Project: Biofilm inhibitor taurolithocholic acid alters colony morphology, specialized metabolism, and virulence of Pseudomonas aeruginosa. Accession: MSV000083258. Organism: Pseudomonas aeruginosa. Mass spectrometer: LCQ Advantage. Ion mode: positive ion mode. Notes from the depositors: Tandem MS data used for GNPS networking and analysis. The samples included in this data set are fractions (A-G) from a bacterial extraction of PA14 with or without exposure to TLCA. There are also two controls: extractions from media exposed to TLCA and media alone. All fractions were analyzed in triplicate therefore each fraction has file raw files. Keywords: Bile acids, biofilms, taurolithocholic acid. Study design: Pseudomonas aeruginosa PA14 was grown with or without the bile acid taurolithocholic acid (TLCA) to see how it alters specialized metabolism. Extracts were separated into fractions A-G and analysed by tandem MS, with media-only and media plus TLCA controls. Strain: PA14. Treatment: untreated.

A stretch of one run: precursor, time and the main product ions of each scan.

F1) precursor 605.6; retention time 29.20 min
[
194.4; I=13
278.5; I=16
306.5; I=56
362.0; I=43
362.8; I=23
370.8; I=14
410.0; I=110
413.6; I=28
418.4; I=101
424.6; I=19
425.6; I=38
437.2; I=33
482.8; I=19
493.0; I=371
493.6; I=130
549.2; I=999
594.9; I=252
596.1; I=59
]

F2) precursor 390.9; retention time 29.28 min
[
112.1; I=26
112.7; I=28
148.9; I=999
162.9; I=15
165.9; I=21
166.7; I=510
259.0; I=23
259.9; I=34
260.5; I=117
277.4; I=13
278.0; I=21
278.7; I=546
]

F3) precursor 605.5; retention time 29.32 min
[
194.3; I=26
217.4; I=21
278.7; I=38
306.3; I=86
353.9; I=51
361.3; I=33
362.3; I=166
370.0; I=22
410.2; I=180
414.5; I=23
416.3; I=61
417.0; I=27
418.2; I=148
419.0; I=22
425.3; I=90
426.3; I=73
437.0; I=80
482.9; I=61
493.2; I=717
549.2; I=999
594.9; I=442
595.9; I=94
]

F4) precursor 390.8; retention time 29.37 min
[
112.6; I=37
148.9; I=999
162.9; I=14
166.7; I=427
180.5; I=12
258.5; I=13
259.8; I=31
260.5; I=122
277.7; I=28
278.6; I=699
]

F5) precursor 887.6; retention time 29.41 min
[
409.8; I=383
438.8; I=466
494.3; I=167
512.2; I=624
513.0; I=384
658.1; I=139
691.5; I=126
699.4; I=999
721.0; I=239
816.8; I=896
818.0; I=339
836.7; I=127
868.6; I=654
870.1; I=495
]

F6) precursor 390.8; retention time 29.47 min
[
112.6; I=17
148.9; I=999
166.7; I=501
259.4; I=23
260.4; I=160
277.0; I=16
278.6; I=555
]

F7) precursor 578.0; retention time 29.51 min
[
191.7; I=94
232.6; I=432
237.1; I=120
270.0; I=503
298.7; I=497
327.0; I=318
373.7; I=452
387.6; I=642
389.0; I=228
401.0; I=205
428.0; I=664
435.4; I=293
447.9; I=89
477.0; I=440
494.1; I=324
523.5; I=99
526.7; I=185
541.9; I=53
546.3; I=313
568.2; I=801
573.6; I=999
577.9; I=365
]

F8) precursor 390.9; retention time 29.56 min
[
112.5; I=40
148.9; I=999
165.3; I=12
166.1; I=15
166.7; I=476
180.6; I=17
259.9; I=56
260.5; I=111
278.6; I=602
]

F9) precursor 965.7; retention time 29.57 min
[
387.2; I=173
493.1; I=139
517.1; I=199
550.2; I=65
575.1; I=207
617.3; I=148
634.7; I=393
653.0; I=182
709.9; I=267
720.5; I=213
770.1; I=917
810.5; I=380
816.3; I=229
838.9; I=48
929.5; I=111
937.5; I=174
947.1; I=234
963.8; I=354
965.5; I=999
]

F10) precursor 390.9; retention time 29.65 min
[
112.6; I=42
148.9; I=999
149.6; I=13
165.9; I=23
166.7; I=407
259.5; I=22
260.3; I=152
278.0; I=15
278.7; I=570
]

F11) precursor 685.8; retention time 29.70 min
[
266.6; I=63
269.0; I=166
284.5; I=58
298.9; I=69
324.6; I=109
340.7; I=113
342.2; I=63
355.9; I=235
356.6; I=192
358.5; I=308
359.1; I=76
360.5; I=95
373.5; I=108
428.8; I=744
429.7; I=999
430.7; I=400
490.0; I=92
572.4; I=95
597.8; I=75
653.2; I=78
668.5; I=76
686.0; I=114
]

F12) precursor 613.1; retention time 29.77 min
[
193.8; I=677
306.6; I=256
356.8; I=390
357.7; I=174
361.6; I=329
369.7; I=188
383.0; I=154
386.8; I=343
390.7; I=197
416.8; I=243
417.5; I=358
460.9; I=135
462.9; I=999
477.0; I=285
479.0; I=154
480.5; I=244
496.6; I=127
497.7; I=157
498.8; I=712
528.4; I=120
573.2; I=378
575.0; I=967
]

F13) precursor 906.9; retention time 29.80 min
[
266.8; I=39
284.7; I=81
298.4; I=139
324.9; I=91
325.9; I=36
340.8; I=79
342.6; I=22
344.2; I=49
354.7; I=389
355.8; I=57
357.2; I=68
358.4; I=382
359.5; I=107
428.1; I=21
428.8; I=999
429.8; I=176
445.8; I=21
502.7; I=25
505.4; I=32
650.4; I=38
888.6; I=58
906.6; I=29
]

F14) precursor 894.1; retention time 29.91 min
[
407.0; I=348
467.9; I=652
501.9; I=337
596.8; I=637
601.2; I=561
664.5; I=519
684.1; I=614
698.3; I=780
744.8; I=431
745.9; I=483
829.8; I=416
845.6; I=999
860.8; I=481
861.4; I=715
877.8; I=295
]

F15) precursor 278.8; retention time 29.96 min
[
148.3; I=153
148.9; I=999
165.9; I=203
166.6; I=988
188.8; I=91
201.5; I=75
204.3; I=787
218.6; I=86
249.8; I=34
254.2; I=68
255.2; I=146
260.7; I=21
261.9; I=56
264.1; I=220
264.7; I=119
269.6; I=23
271.4; I=258
278.7; I=48
]
